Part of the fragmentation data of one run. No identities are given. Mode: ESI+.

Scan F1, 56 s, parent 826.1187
132.102 = 2%; 146.060 = 3%; 188.070 = 25%; 189.074 = 6%; 203.139 = 11%; 204.141 = 1%; 205.096 = 11%; 206.100 = 2%; 540.004 = 2%; 622.028 = 100%; 623.031 = 16%; 624.034 = 2%

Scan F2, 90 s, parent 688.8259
131.082 = 8%; 241.128 = 11%; 242.111 = 17%; 259.141 = 11%; 435.706 = 9%; 559.763 = 9%; 623.788 = 10%; 624.309 = 37%; 624.804 = 22%; 625.310 = 8%; 679.827 = 18%; 680.318 = 24%; 680.825 = 8%; 688.825 = 100%

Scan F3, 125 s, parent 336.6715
70.067 = 7%; 91.054 = 16%; 119.049 = 17%; 124.087 = 69%; 125.089 = 9%; 136.075 = 100%; 137.077 = 10%; 147.046 = 12%; 170.093 = 97%; 183.149 = 11%; 235.119 = 10%; 281.123 = 28%; 299.135 = 17%; 300.140 = 7%

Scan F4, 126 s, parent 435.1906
143.037 = 22%; 161.049 = 42%; 171.034 = 20%; 179.058 = 43%; 189.042 = 56%; 198.048 = 18%; 207.053 = 100%; 225.063 = 37%; 247.120 = 25%; 255.082 = 16%; 275.117 = 22%; 293.126 = 58%; 303.113 = 16%; 321.126 = 18%

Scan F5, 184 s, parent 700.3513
129.103 = 11%; 147.113 = 10%; 213.127 = 7%; 262.140 = 37%; 312.155 = 7%; 340.156 = 12%; 355.125 = 15%; 373.135 = 26%; 407.222 = 7%; 439.210 = 8%; 474.295 = 7%; 486.216 = 18%; 504.282 = 14%; 700.350 = 100%

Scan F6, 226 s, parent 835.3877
141.100 = 17%; 175.118 = 20%; 186.123 = 100%; 199.145 = 32%; 214.119 = 80%; 345.167 = 30%; 361.183 = 20%; 498.258 = 17%; 555.280 = 18%; 573.287 = 37%; 628.340 = 75%; 629.343 = 25%; 672.352 = 38%; 791.398 = 25%

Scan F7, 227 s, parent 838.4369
186.124 = 100%; 199.143 = 28%; 214.117 = 66%; 328.181 = 16%; 345.165 = 31%; 474.220 = 19%; 573.292 = 23%; 574.290 = 14%; 628.343 = 63%; 629.341 = 18%; 672.353 = 25%; 791.408 = 23%; 835.389 = 15%; 838.448 = 14%

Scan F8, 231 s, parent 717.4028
215.138 = 35%; 233.150 = 10%; 243.133 = 84%; 244.138 = 13%; 259.092 = 17%; 356.215 = 13%; 372.177 = 100%; 373.178 = 28%; 457.266 = 16%; 485.261 = 45%; 486.264 = 21%; 570.347 = 14%; 598.348 = 21%; 717.407 = 9%

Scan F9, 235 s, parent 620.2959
215.138 = 10%; 243.135 = 7%; 289.944 = 5%; 331.954 = 9%; 351.960 = 8%; 393.969 = 15%; 413.980 = 12%; 415.973 = 13%; 455.988 = 19%; 475.991 = 20%; 477.987 = 29%; 540.005 = 100%; 541.008 = 9%; 558.016 = 31%

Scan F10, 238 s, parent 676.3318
129.100 = 15%; 184.108 = 31%; 212.103 = 16%; 213.086 = 14%; 213.123 = 100%; 214.130 = 11%; 229.121 = 11%; 250.113 = 10%; 441.195 = 28%; 538.250 = 11%; 554.283 = 9%; 561.780 = 9%; 619.306 = 14%; 676.327 = 15%

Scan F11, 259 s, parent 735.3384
187.144 = 13%; 199.089 = 33%; 227.085 = 35%; 294.145 = 24%; 328.141 = 17%; 356.129 = 46%; 413.153 = 16%; 439.167 = 55%; 457.176 = 100%; 458.181 = 20%; 552.248 = 31%; 570.260 = 28%; 606.192 = 14%; 735.339 = 62%

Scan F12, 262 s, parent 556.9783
86.097 = 20%; 103.053 = 10%; 120.080 = 100%; 121.085 = 16%; 129.102 = 39%; 185.129 = 7%; 187.145 = 14%; 199.179 = 7%; 200.139 = 7%; 215.137 = 9%; 226.119 = 6%; 233.165 = 57%; 244.132 = 9%; 261.160 = 13%

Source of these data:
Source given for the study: food metagenome
Instrument: maXis
Sample: extract: ethanol; method: C18 reversed-phase UHPLC, maXis Impact, positive mode; material: turkey
Title: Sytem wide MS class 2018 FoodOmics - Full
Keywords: GFOP, MS course project, food, beverage, tomato, tea
MassIVE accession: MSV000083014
